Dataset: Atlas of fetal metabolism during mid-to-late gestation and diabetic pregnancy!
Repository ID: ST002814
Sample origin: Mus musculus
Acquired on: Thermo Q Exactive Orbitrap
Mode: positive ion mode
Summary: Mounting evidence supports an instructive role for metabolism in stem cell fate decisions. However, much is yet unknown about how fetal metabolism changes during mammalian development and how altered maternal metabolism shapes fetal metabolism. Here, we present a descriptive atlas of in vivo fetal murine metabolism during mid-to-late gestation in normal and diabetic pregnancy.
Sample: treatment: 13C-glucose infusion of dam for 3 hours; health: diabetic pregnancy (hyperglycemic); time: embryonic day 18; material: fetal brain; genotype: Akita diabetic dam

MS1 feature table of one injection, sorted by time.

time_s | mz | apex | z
1028 | 340.8036 | 1.0e4 | -
1028 | 143.9266 | 1.0e4 | -
1028 | 229.1199 | 9.8e3 | -
1028 | 740.6535 | 9.8e3 | -
1028 | 691.6808 | 9.6e3 | -
1028 | 198.8983 | 9.6e3 | -
1028 | 798.5915 | 9.5e3 | -
1028 | 703.6713 | 8.9e3 | -
1028 | 733.6713 | 8.1e3 | -
1028 | 350.0065 | 8.0e3 | -
1028 | 784.6490 | 7.3e3 | -
1028 | 118.1003 | 6.0e3 | -
1031 | 89.0690 | 1.8e4 | -
1031 | 846.6196 | 1.5e4 | -
1031 | 290.0041 | 1.3e4 | -
1031 | 642.7010 | 1.2e4 | -
1031 | 725.6844 | 1.1e4 | -
1031 | 112.9314 | 1.0e4 | -
1031 | 675.7070 | 9.2e3 | -
1031 | 611.7030 | 8.8e3 | -
1031 | 578.6970 | 8.4e3 | -
1031 | 711.6573 | 8.2e3 | -
1031 | 634.7157 | 7.8e3 | -
1031 | 436.7247 | 7.6e3 | -
1035 | 176.9370 | 2.0e4 | -
1035 | 746.6623 | 1.4e4 | -
1035 | 582.7072 | 1.2e4 | -
1035 | 753.6479 | 1.1e4 | -
1035 | 745.6626 | 9.0e3 | -
1035 | 279.0926 | 8.1e3 | -
1035 | 250.1545 | 7.3e3 | -
1042 | 612.7593 | 1.0e4 | -
1045 | 240.8860 | 1.4e4 | -
1045 | 404.7773 | 1.3e4 | -
1045 | 224.9121 | 1.2e4 | -
1045 | 350.8473 | 8.4e3 | -
1045 | 812.6718 | 7.3e3 | -
1045 | 490.8216 | 6.0e3 | -
1045 | 117.1024 | 6.0e3 | -
1052 | 212.1050 | 2.4e4 | -
1052 | 135.0804 | 5.8e3 | -
1052 | 150.0265 | 5.7e3 | -
1055 | 118.1201 | 5.8e3 | -
1055 | 137.0960 | 4.8e3 | -
1059 | 212.1154 | 1.1e4 | -
1059 | 418.7554 | 9.7e3 | -
1059 | 536.6695 | 9.2e3 | -
1059 | 520.6943 | 8.4e3 | -
1059 | 228.8852 | 6.4e3 | -
1062 | 336.8098 | 1.7e4 | -
1062 | 320.8362 | 1.4e4 | -
1062 | 212.0716 | 8.8e3 | -
1062 | 454.7244 | 8.3e3 | -
1062 | 402.7816 | 6.8e3 | -
1062 | 224.1280 | 6.5e3 | -
1062 | 256.1745 | 5.9e3 | -
1062 | 280.8439 | 5.8e3 | -
1062 | 161.0807 | 5.7e3 | -
1062 | 387.9624 | 5.5e3 | -
1066 | 172.9192 | 3.0e4 | -
1066 | 254.8645 | 2.5e4 | -
1066 | 234.8652 | 2.0e4 | -
1066 | 290.8316 | 1.6e4 | -
1066 | 332.7882 | 1.5e4 | -
1066 | 356.8033 | 1.5e4 | -
1066 | 372.7777 | 1.2e4 | -
1066 | 216.9089 | 1.2e4 | -
1066 | 438.7498 | 1.2e4 | -
1066 | 332.8413 | 1.2e4 | -
1066 | 260.8983 | 6.9e3 | -
1066 | 351.1307 | 6.8e3 | -
1066 | 292.8298 | 6.1e3 | -
1066 | 139.9778 | 5.9e3 | -
1066 | 504.7196 | 5.5e3 | -
1066 | 118.0727 | 5.3e3 | -
1066 | 376.8020 | 5.1e3 | -
1066 | 414.7886 | 5.1e3 | -
1066 | 358.8004 | 4.8e3 | -
1069 | 194.8768 | 3.5e4 | -
1069 | 250.8429 | 3.0e4 | -
1069 | 152.9200 | 2.6e4 | -
1069 | 212.8516 | 1.1e4 | -
1069 | 174.8958 | 1.1e4 | -
1069 | 410.8188 | 9.5e3 | -
1069 | 198.8984 | 7.4e3 | -
1069 | 236.8629 | 6.6e3 | -
1069 | 398.8141 | 6.1e3 | -
1069 | 282.8803 | 5.9e3 | -
1069 | 212.9116 | 5.2e3 | -
1073 | 238.8908 | 1.8e4 | -
1073 | 316.8147 | 1.7e4 | -
1073 | 274.8579 | 1.7e4 | -
1073 | 250.8966 | 1.1e4 | -
1073 | 422.7752 | 8.9e3 | -
1073 | 316.8677 | 8.0e3 | -
1073 | 154.9178 | 7.5e3 | -
1073 | 235.9029 | 7.0e3 | -
1073 | 294.8855 | 5.6e3 | -
1073 | 276.8556 | 5.6e3 | -
1076 | 218.8912 | 3.1e4 | -
1076 | 156.9453 | 2.3e4 | -
1076 | 258.8839 | 1.7e4 | -
1076 | 211.9568 | 1.4e4 | -
1076 | 394.8455 | 1.3e4 | -
1076 | 196.8782 | 1.0e4 | -
1076 | 220.8894 | 9.5e3 | -
1076 | 372.8629 | 9.2e3 | -
1076 | 328.8736 | 8.9e3 | -
1076 | 200.9350 | 8.8e3 | -
1076 | 406.8010 | 5.6e3 | -
1080 | 234.8696 | 3.0e4 | -
1080 | 300.8407 | 1.7e4 | -
1080 | 222.9168 | 1.2e4 | -
1080 | 234.9224 | 1.1e4 | -
1080 | 235.9565 | 1.0e4 | -
1080 | 212.9406 | 8.8e3 | -
1080 | 350.8472 | 7.8e3 | -
1080 | 244.9247 | 7.2e3 | -
1080 | 278.9118 | 7.0e3 | -
1080 | 228.0064 | 6.4e3 | -
1080 | 406.8507 | 5.9e3 | -
1080 | 266.9066 | 5.7e3 | -
1080 | 152.9235 | 5.3e3 | -
1083 | 209.0686 | 7.2e4 | 1
1083 | 142.0264 | 3.4e4 | -
1083 | 178.9028 | 3.1e4 | -
1083 | 202.9177 | 3.0e4 | -
1083 | 136.9461 | 2.3e4 | -
1083 | 289.9335 | 1.8e4 | -
1083 | 312.8994 | 1.3e4 | -
1083 | 356.8890 | 1.3e4 | -
1083 | 290.9172 | 1.1e4 | -
1083 | 454.8122 | 9.3e3 | -
1083 | 218.0421 | 9.1e3 | -
1083 | 378.8730 | 9.0e3 | -
1083 | 313.9330 | 5.6e3 | -
1083 | 228.9097 | 4.6e3 | -
1087 | 218.8953 | 3.4e4 | -
1087 | 212.0119 | 3.2e4 | -
1087 | 219.9292 | 1.3e4 | -
1087 | 242.9100 | 1.3e4 | -
1087 | 250.8911 | 1.3e4 | -
1087 | 390.8765 | 1.2e4 | -
1087 | 284.8667 | 1.1e4 | -
1087 | 158.9219 | 1.1e4 | -
1087 | 180.9039 | 9.7e3 | -
1087 | 204.9155 | 7.2e3 | -
1087 | 312.8910 | 7.2e3 | -
1087 | 308.8814 | 6.6e3 | -
1090 | 434.8670 | 1.1e4 | -
1090 | 367.9107 | 9.9e3 | -
1094 | 189.1226 | 4.4e3 | -
1097 | 140.9713 | 2.4e4 | -
1097 | 438.8387 | 9.8e3 | -
1097 | 111.0807 | 6.3e3 | -
1101 | 128.9535 | 9.1e4 | -
1101 | 136.0214 | 4.6e4 | -
1101 | 212.0599 | 4.0e4 | -
1101 | 118.1004 | 5.8e3 | -
1101 | 201.1234 | 4.7e3 | -
1101 | 119.0856 | 4.0e3 | -
1104 | 218.9483 | 1.9e4 | -
1104 | 234.9174 | 9.8e3 | -
1104 | 406.8867 | 7.8e3 | -
1104 | 400.8812 | 6.2e3 | -
1104 | 292.9075 | 5.6e3 | -
1104 | 186.1236 | 5.0e3 | -
1108 | 186.9439 | 3.8e4 | 1
1108 | 228.9505 | 9.6e3 | -
1108 | 143.0301 | 4.6e3 | -
1108 | 191.1351 | 4.2e3 | -
1111 | 168.9458 | 4.1e4 | -
1111 | 212.0635 | 3.4e4 | -
1111 | 226.9360 | 1.4e4 | -
1111 | 164.9299 | 1.3e4 | -
1111 | 268.8928 | 1.2e4 | -
1111 | 212.0553 | 8.9e3 | -
1111 | 222.9459 | 8.5e3 | -
1111 | 184.9612 | 7.9e3 | -
1111 | 206.9433 | 7.7e3 | -
1111 | 296.9174 | 5.8e3 | -
1111 | 118.0724 | 5.7e3 | -
1111 | 149.1369 | 4.7e3 | -
1115 | 212.1764 | 3.9e4 | -
1115 | 219.9825 | 3.6e4 | -
1115 | 296.9254 | 2.5e4 | -
1115 | 162.0704 | 1.3e4 | -
1115 | 321.9122 | 6.3e3 | -
1115 | 118.1207 | 5.9e3 | -
1115 | 172.1694 | 5.7e3 | -
1115 | 117.0660 | 5.4e3 | -
1115 | 450.0097 | 4.9e3 | -
1118 | 212.1053 | 3.3e4 | -
1118 | 203.9555 | 2.7e4 | -
1118 | 142.9479 | 2.2e4 | -
1118 | 362.8970 | 1.0e4 | -
1118 | 306.9278 | 5.6e3 | -
1118 | 458.8848 | 5.5e3 | -
1118 | 165.0704 | 5.2e3 | -
1118 | 299.9559 | 4.4e3 | -
